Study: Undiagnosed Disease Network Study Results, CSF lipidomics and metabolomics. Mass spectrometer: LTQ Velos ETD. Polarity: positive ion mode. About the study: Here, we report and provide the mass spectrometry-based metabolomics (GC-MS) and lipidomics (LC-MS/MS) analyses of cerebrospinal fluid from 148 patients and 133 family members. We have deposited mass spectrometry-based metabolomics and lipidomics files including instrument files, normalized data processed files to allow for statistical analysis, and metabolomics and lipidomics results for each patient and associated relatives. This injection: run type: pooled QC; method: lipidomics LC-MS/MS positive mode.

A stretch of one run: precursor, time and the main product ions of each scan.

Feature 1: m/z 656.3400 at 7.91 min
111.1255 8
131.8687 9
147.1167 39
180.1996 10
182.0747 9
184.0743 12
201.9087 8
322.1263 10
340.7080 9
370.1816 13
413.0324 13
525.1655 11
600.2725 52
639.3128 25
647.9188 9
656.3411 100

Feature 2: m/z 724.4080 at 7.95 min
184.0939 9
367.1945 2
380.2748 4
418.1186 4
423.2327 4
425.3085 3
478.6594 6
482.5557 2
522.2425 3
533.5450 2
598.4104 3
612.2874 4
635.2704 3
636.4399 2
637.4554 16
638.4418 100
639.2921 4
646.3040 2
647.6457 9
659.5701 10
660.2839 3
664.5577 8
665.4167 16
666.4881 16
667.3934 9
668.3605 7
675.5042 28
688.3976 9
690.5212 32
694.4581 3
698.9207 10
702.2733 2
705.7014 14
706.6192 40
707.6030 18
715.1365 3

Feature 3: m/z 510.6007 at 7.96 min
133.0839 5
134.0903 5
150.0851 3
162.1104 10
163.1167 49
164.1228 32
184.0733 8
191.0894 42
192.0956 100
192.1169 2
193.1016 35
209.1221 4
210.1284 73
211.1329 3

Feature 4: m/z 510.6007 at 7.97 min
150.1328 3
162.1824 4
163.1043 15
164.1103 4
184.0499 6
191.0991 17
192.0891 39
193.0620 14
209.1790 7
210.1053 100
211.1040 6
462.6624 3
464.5606 38
492.5601 67

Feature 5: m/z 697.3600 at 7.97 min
98.0568 6
135.0197 6
181.1926 5
184.0732 18
203.8448 5
208.2058 5
251.7418 8
469.0815 8
497.9977 6
525.1621 29
581.2365 16
659.2870 100
660.2883 16

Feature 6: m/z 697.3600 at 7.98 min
184.1791 2
637.3264 100
638.3210 14
659.3018 40
660.3911 10
679.1299 3
680.3469 3
688.2660 8
689.0641 2

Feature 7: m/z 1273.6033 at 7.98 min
166.0974 3
198.9465 3
207.9330 3
229.8674 4
286.8756 3
296.3176 3
337.0237 4
393.0865 9
399.7942 3
470.0924 4
495.0231 3
525.1775 32
581.2413 100
611.9196 3
637.3071 22
793.7873 3

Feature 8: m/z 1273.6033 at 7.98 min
469.0831 3
525.1482 13
581.1902 39
637.2426 100

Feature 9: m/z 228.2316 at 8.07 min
74.0893 2
83.1018 2
88.1226 14
97.0703 3
109.1432 4
116.1160 4
127.1608 4
129.0781 4
130.0903 4
132.1129 2
136.0901 2
147.1818 3
151.1569 6
167.1423 4
168.1188 6
170.0468 5
175.1617 21
182.1649 3
186.0576 3
193.2428 62
200.1006 2
210.1386 20
211.1742 100
211.8554 3
222.9225 3

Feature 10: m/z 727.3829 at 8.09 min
99.9380 2
181.0270 3
197.9994 3
216.1057 2
226.7621 2
283.1121 2
313.1190 5
323.0260 2
369.1823 31
476.2493 3
557.2056 16
613.2684 83
614.2723 8
666.6636 2
669.3311 100
670.3375 9
727.3794 6

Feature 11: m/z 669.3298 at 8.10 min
181.0261 20
189.0312 3
227.0471 3
245.0939 8
283.1095 12
313.1200 31
314.1240 4
339.1722 3
353.1880 3
369.1826 100
370.1860 15
383.1982 3
501.1441 4
557.2072 52
558.2097 11
613.2692 88
614.2730 23
669.3318 41

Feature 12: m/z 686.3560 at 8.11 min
174.0319 7
184.0727 5
189.0305 7
193.9748 3
226.0620 10
230.0938 24
241.0622 9
245.0932 21
313.1170 5
314.8303 3
369.1820 22
386.2082 100
401.2077 66
445.1725 3
457.1522 10
465.2513 3
557.2087 10
613.2661 27
648.0029 3
669.3282 19

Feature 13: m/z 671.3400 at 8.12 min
181.0260 19
182.0294 5
183.0301 2
189.0309 3
227.0468 3
245.0938 7
246.0968 4
283.1093 9
284.1127 8
285.1152 3
313.1198 20
314.1234 21
315.1258 9
340.1754 2
354.1919 2
369.1824 52
370.1857 78
371.1882 44
384.2032 3
502.1466 3
503.1501 2
557.2079 9
558.2094 44
559.2118 48
613.2678 7
614.2719 64
615.2751 100
671.3383 55

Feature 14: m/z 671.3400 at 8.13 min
369.1703 4
370.1800 6
557.1993 2
558.2028 6
559.1778 2
613.6345 22
614.3198 100
615.1290 39

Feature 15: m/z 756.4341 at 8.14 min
99.0202 5
125.0366 5
133.0858 8
229.8547 5
260.7510 5
260.7719 5
271.8232 6
313.1153 7
314.1418 6
359.3922 5
369.1814 35
461.8388 5
467.4247 5
502.9965 5
557.1998 19
581.2840 6
613.2698 66
620.6077 5
669.3314 100
677.4570 5

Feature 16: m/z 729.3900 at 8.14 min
133.0429 5
170.8185 5
183.9185 6
198.7616 7
223.1084 6
267.0476 5
314.1244 7
358.4185 5
369.1826 23
370.1866 27
371.1918 7
395.1915 5
428.3784 5
557.1965 10
558.2089 15
559.2029 9
568.6075 5
613.2641 23
614.2711 60
615.2739 33
669.3287 8
670.3352 100
671.3366 51
683.3305 5

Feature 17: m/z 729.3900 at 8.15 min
669.3812 19
670.3101 100
671.2773 21

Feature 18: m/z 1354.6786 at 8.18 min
557.2676 7
613.2089 11
669.2072 100
686.3690 10
691.3264 17
707.4445 6
775.3958 11
834.2988 4
858.6240 3
1106.6216 3
1226.9163 8
1251.5320 6
1269.6803 14
1294.2750 5
1318.3396 3

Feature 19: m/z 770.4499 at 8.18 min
669.3448 100
670.4362 3

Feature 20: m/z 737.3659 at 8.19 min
181.0258 4
245.0935 2
283.1093 5
313.1195 11
369.1822 53
557.2061 30
613.2680 100
669.3306 97

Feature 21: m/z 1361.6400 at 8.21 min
106.0461 3
136.0378 5
141.9342 4
200.9802 4
217.1312 4
402.0081 4
475.9887 4
573.2678 4
582.2398 4
665.5682 4
691.3129 75
692.3174 100
693.3196 63
743.9399 4
823.0087 4
905.6388 5
993.4533 6
1145.8036 4
1190.5140 5
1209.9954 4

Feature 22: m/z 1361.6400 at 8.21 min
691.3092 58
692.3068 100
693.2936 62

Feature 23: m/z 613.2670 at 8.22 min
147.1172 3
175.0159 5
181.0263 47
182.0298 2
189.0314 13
227.0473 12
231.0784 3
239.0473 4
241.0629 5
245.0942 13
257.0578 6
283.1099 25
284.1132 4
295.1099 2
297.1256 7
313.1203 100
314.1240 15
327.1363 7
339.1728 2
369.1830 98
370.1864 19
501.1446 11
502.1479 2
557.2078 61
558.2104 18
613.2703 29

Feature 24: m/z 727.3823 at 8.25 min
100.0846 4
181.1247 5
190.0714 4
219.8864 4
283.0244 5
313.1169 8
323.0363 5
369.1827 35
385.7239 4
459.8263 4
520.5320 4
531.6748 5
546.7349 5
555.2906 4
557.1991 19
608.6239 4
613.2687 62
669.3299 100
727.3832 7

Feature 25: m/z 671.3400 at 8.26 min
181.0259 25
182.0293 6
183.0303 3
189.0310 3
227.0464 3
245.0934 8
246.0966 4
283.1090 11
284.1121 8
285.1143 3
313.1195 24
314.1232 24
315.1251 8
340.1740 3
369.1822 65
370.1855 88
371.1879 44
384.2016 3
385.2037 2
502.1470 3
503.1494 3
557.2070 11
558.2094 50
559.2111 46
613.2673 10
614.2715 84
615.2750 100
671.3380 57

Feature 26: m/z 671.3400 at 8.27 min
369.2345 4
370.2301 6
371.2296 2
558.2568 6
559.2432 4
613.4451 13
614.4191 100
615.2815 60

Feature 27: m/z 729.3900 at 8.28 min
669.3171 14
670.3474 100
671.3153 46

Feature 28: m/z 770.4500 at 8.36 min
184.0636 3
423.0244 2
491.3933 2
506.3576 3
552.2822 10
553.1019 2
598.3661 3
610.3591 8
651.4839 2
669.4242 100
670.3032 4
671.3959 4
683.5732 4
685.2087 6
686.1026 7
688.4488 4
693.5714 2
695.1933 7
702.5546 3
703.7035 2
707.3569 3
710.4034 16
711.4614 13
712.5228 13
724.2896 3
725.6742 3
727.6829 6
732.4102 2
734.3673 7
735.3660 3
737.7324 3
738.5388 20
750.4953 5
752.3305 12
753.3492 4
761.2675 3

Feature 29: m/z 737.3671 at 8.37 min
181.0262 4
184.0730 14
245.0945 3
283.1085 5
313.1200 10
369.1820 56
557.2062 29
613.2682 100
617.4758 3
669.3304 91

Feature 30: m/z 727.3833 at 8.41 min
220.8450 6
227.1775 7
239.0309 20
350.2139 8
353.2061 8
369.1822 36
371.1258 20
427.1883 77
472.9893 6
557.2010 21
593.1135 8
613.2668 83
615.2150 10
669.3305 100
671.2681 13
674.6285 8

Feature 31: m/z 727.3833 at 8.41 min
427.1929 7
667.3411 2
669.3291 100
671.2334 13

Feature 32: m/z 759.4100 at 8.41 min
241.0623 7
245.0934 12
301.1559 3
371.1977 5
401.2083 100
402.2116 16
701.3577 30
702.3608 10

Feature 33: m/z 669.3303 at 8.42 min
181.0259 21
189.0311 4
227.0464 3
245.0937 8
283.1090 13
313.1196 33
339.1718 3
353.1880 3
369.1822 100
383.1979 3
501.1440 4
557.2062 48
613.2681 75
669.3307 29

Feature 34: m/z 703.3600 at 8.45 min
101.0595 2
189.0311 21
190.0346 7
241.0625 27
242.0660 15
243.0678 3
245.0937 47
246.0969 27
247.0990 6
301.1560 3
302.1595 3
346.1497 2
372.2015 2
401.2088 68
402.2120 100
403.2144 45

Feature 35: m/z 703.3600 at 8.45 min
189.1169 3
241.1422 3
245.1488 4
246.1306 2
371.2126 3
372.2394 3
401.4470 100
402.1881 90
403.0488 16
646.3106 9

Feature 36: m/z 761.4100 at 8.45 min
189.0298 6
241.0625 10
242.0668 7
245.0936 23
246.0969 11
302.1554 2
371.1984 3
372.2013 5
401.2085 79
402.2117 100
403.2148 31
693.3163 6
694.3212 4
695.3110 5
702.3581 14
703.3640 13

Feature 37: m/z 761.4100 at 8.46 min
701.6542 14
702.4354 100
703.3391 18

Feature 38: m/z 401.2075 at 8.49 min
189.0754 33
241.1136 6
245.0669 100
301.1067 5
345.1160 5

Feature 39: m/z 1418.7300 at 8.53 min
484.3223 62
682.4440 58
717.6320 50
718.6974 44
725.3134 23
749.3793 53
837.2147 38
1103.5946 100
1180.6823 31
1212.8284 27
1257.7626 30
1273.9374 90
1338.7135 34
1339.6201 39
1357.5265 27
1386.4579 25
1387.4729 34

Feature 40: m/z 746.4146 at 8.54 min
189.0310 5
241.0624 12
245.0936 21
301.1559 3
371.1976 4
401.2085 100
402.2113 2
701.3581 9
